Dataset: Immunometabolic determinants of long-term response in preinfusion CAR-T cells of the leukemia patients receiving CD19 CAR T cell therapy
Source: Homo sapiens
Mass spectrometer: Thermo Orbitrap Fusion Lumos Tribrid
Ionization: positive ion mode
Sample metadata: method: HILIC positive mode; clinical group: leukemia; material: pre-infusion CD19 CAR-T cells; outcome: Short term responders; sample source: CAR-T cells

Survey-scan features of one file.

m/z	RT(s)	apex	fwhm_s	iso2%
71.0603	307	8.7e5	3	-
157.9746	307	4.0e5	22	-
152.0706	307	3.6e5	21	-
253.0204	307	1.5e5	14	-
159.9700	307	1.5e5	21	-
116.1069	307	1.4e5	9	-
386.1243	307	1.3e5	13	-
130.0651	307	1.3e5	5	-
94.0651	307	1.3e5	18	-
205.0037	307	1.2e5	13	-
154.0863	307	1.2e5	17	-
214.9836	307	1.1e5	13	-
187.0629	307	1.1e5	4	-
204.0196	307	1.1e5	11	-
112.0869	307	9.8e4	8	-
414.1693	307	9.0e4	15	-
247.1078	307	2.8e5	4	-
120.0808	307	2.7e5	8	-
106.0862	307	2.2e5	10	-
165.1386	307	1.6e5	5	-
278.1054	307	1.2e5	7	-
396.9789	307	1.2e5	11	-
372.9789	307	1.1e5	9	-
174.9568	307	1.1e5	14	-
121.0760	307	1.0e5	7	-
610.3708	307	9.9e4	5	-
211.0119	307	9.5e4	7	-
241.2037	308	1.9e5	3	-
129.1022	308	8.2e5	9	-
131.1178	308	7.9e5	3	-
143.1179	308	3.2e5	15	-
182.1652	308	2.8e5	4	-
100.0869	308	1.5e5	22	-
73.0760	308	1.2e5	9	-
197.1285	309	2.1e5	10	-
337.1427	309	7.8e5	15	-
87.0916	309	5.6e5	5	-
408.1798	309	2.0e5	13	-
261.0780	309	1.1e5	14	-
166.0862	309	1.1e5	23	-
432.1799	309	1.0e5	12	-
89.0345	309	9.5e4	10	-
137.0457	310	8.1e5	7	-
156.9840	310	2.2e5	5	-
182.0813	310	1.5e5	13	-
269.0882	310	1.1e5	5	-
506.2165	310	1.0e5	11	-
112.0505	310	2.4e5	32	-
581.8855	310	1.3e5	5	-
159.0471	310	9.8e4	3	-
75.0997	311	8.3e5	11	-
131.1178	311	7.6e5	7	-
503.9084	311	1.9e5	5	-
85.0760	311	9.7e4	20	-
347.9538	312	3.8e5	4	-
269.9765	312	3.5e5	5	-
425.9312	312	2.1e5	5	-
197.9885	312	1.6e5	4	-
258.9757	312	1.4e5	4	-
236.1759	312	1.4e5	8	-
174.1601	312	9.4e4	7	-
100.0756	313	2.2e5	3	-
187.1078	313	1.8e5	14	-
257.9554	313	1.3e5	3	-
318.9426	313	1.1e5	5	-
130.1590	313	8.3e5	7	-
122.0964	314	7.6e5	5	-
104.1069	314	4.8e5	5	-
129.1022	315	6.0e5	11	-
87.0916	315	4.5e5	3	-
96.0443	315	2.7e5	6	-
104.0706	315	2.0e5	33	-
74.0987	315	1.9e5	12	-
74.0993	315	1.6e5	4	-
178.2840	315	1.6e5	3	-
170.1287	316	3.0e5	6	-
364.5517	316	1.3e5	5	-
156.1131	317	3.0e5	6	-
88.0756	317	2.1e5	22	-
196.1445	317	1.3e5	9	-
87.0916	319	3.8e5	3	-
445.0552	319	1.2e5	5	-
258.9757	319	1.1e5	4	-
257.9554	319	9.7e4	4	-
269.9765	319	3.5e5	5	-
100.0756	319	2.8e5	5	-
197.9885	319	1.1e5	6	-
102.0913	319	9.2e4	10	-
122.0964	320	7.6e5	5	-
131.1178	320	6.0e5	4	-
73.0760	321	1.2e5	8	-
131.1178	322	6.1e5	3	-
83.0603	322	6.0e5	8	-
96.0443	322	2.6e5	5	-
105.1103	322	2.1e5	7	-
114.1025	322	1.0e5	5	-
87.0916	323	3.8e5	2	-
129.1022	324	5.4e5	5	-
503.9085	324	1.9e5	3	-
122.0964	324	7.2e5	4	-
96.0443	324	3.0e5	2	-
361.2738	324	1.2e5	4	-
176.1394	324	1.0e5	6	-
117.1134	325	2.4e5	5	-
153.0904	325	1.4e5	5	-
327.1413	325	9.4e4	4	-
178.2834	326	1.7e5	4	-
131.1178	327	7.4e5	13	-
269.0881	327	6.0e5	8	-
96.0443	327	2.9e5	7	-
104.0706	327	2.1e5	15	-
104.1095	330	8.5e5	3	-
83.0603	330	5.8e5	3	-
129.1021	330	4.5e5	4	-
101.0709	331	7.2e5	3	-
178.2843	331	2.3e5	4	-
89.0345	331	1.7e5	8	-
114.1025	331	1.2e5	9	-
129.1021	333	3.6e5	5	-
417.5550	333	9.2e4	7	-
287.0441	334	9.8e5	12	-
552.0601	334	9.1e5	9	-
553.0586	334	8.7e5	7	-
283.0500	334	8.2e5	11	-
554.0568	334	7.1e5	10	-
336.0533	334	7.0e5	11	-
181.0376	334	5.4e5	11	-
555.0555	334	5.3e5	4	24
551.0617	334	5.3e5	10	-
707.0756	334	5.0e5	10	-
446.0537	334	4.4e5	12	72
342.0444	334	4.4e5	11	-
339.0486	334	4.3e5	7	-
444.0566	334	4.3e5	9	-
499.0569	334	4.0e5	7	-
550.0630	334	3.4e5	10	-
721.0547	334	3.3e5	9	-
607.0603	334	3.1e5	9	61
393.0506	334	3.0e5	10	-
365.5503	334	3.0e5	4	-
605.0634	334	3.0e5	10	-
337.0518	334	2.9e5	4	-
289.0412	334	2.8e5	12	-
501.0540	334	2.7e5	12	-
391.0535	334	2.7e5	13	-
497.0599	334	2.6e5	13	-
606.0620	334	2.6e5	6	-
658.0665	334	2.2e5	7	-
364.5519	334	2.1e5	4	-
445.0554	334	2.1e5	9	-
366.5489	334	2.0e5	4	-
660.0636	334	2.0e5	10	-
230.0469	334	1.7e5	4	-
311.5487	334	1.7e5	3	-
232.0438	334	1.6e5	13	-
71.0370	334	1.6e5	11	-
395.0474	334	1.6e5	11	-
341.0456	334	1.6e5	7	-
418.5540	334	1.4e5	2	-
503.0512	334	1.4e5	9	-
471.5565	334	1.4e5	8	-
419.5522	334	1.4e5	6	-
367.5473	334	1.3e5	9	-
344.0414	334	1.2e5	9	-
603.0663	334	1.2e5	8	-
473.5538	334	1.2e5	8	-
604.0653	334	1.2e5	7	-
495.0628	334	1.1e5	8	-
363.5537	334	1.1e5	5	-
662.0608	334	1.1e5	14	-
79.2292	334	1.1e5	9	-
234.0408	334	1.0e5	11	-
656.0694	334	1.0e5	8	-
553.5580	334	9.8e4	4	-
472.5554	334	9.6e4	11	-
88.0635	334	9.6e4	12	-
389.0564	334	9.4e4	9	-
442.0596	334	9.2e4	14	-
207.1129	334	2.6e5	7	-
121.0841	335	4.1e5	8	-
97.0759	335	2.7e5	4	-
209.1134	335	1.6e5	6	-
246.1700	335	1.6e5	5	-
83.0603	335	5.0e5	5	-
104.1134	335	1.7e5	9	-
549.0646	335	1.4e5	5	-
312.5474	335	1.0e5	12	-
162.1106	335	9.3e4	5	-
120.0807	336	1.8e5	10	-
178.2826	336	1.6e5	2	-
134.1175	336	9.3e4	5	-
156.1131	337	3.5e5	8	-
88.0756	337	3.1e5	3	-
269.9764	338	6.7e5	5	-
347.9537	338	6.3e5	6	15
97.0759	338	3.4e5	3	-
425.9313	338	3.4e5	6	19
197.9885	338	1.5e5	7	-
294.9061	338	1.1e5	6	-
377.8887	338	1.0e5	4	-
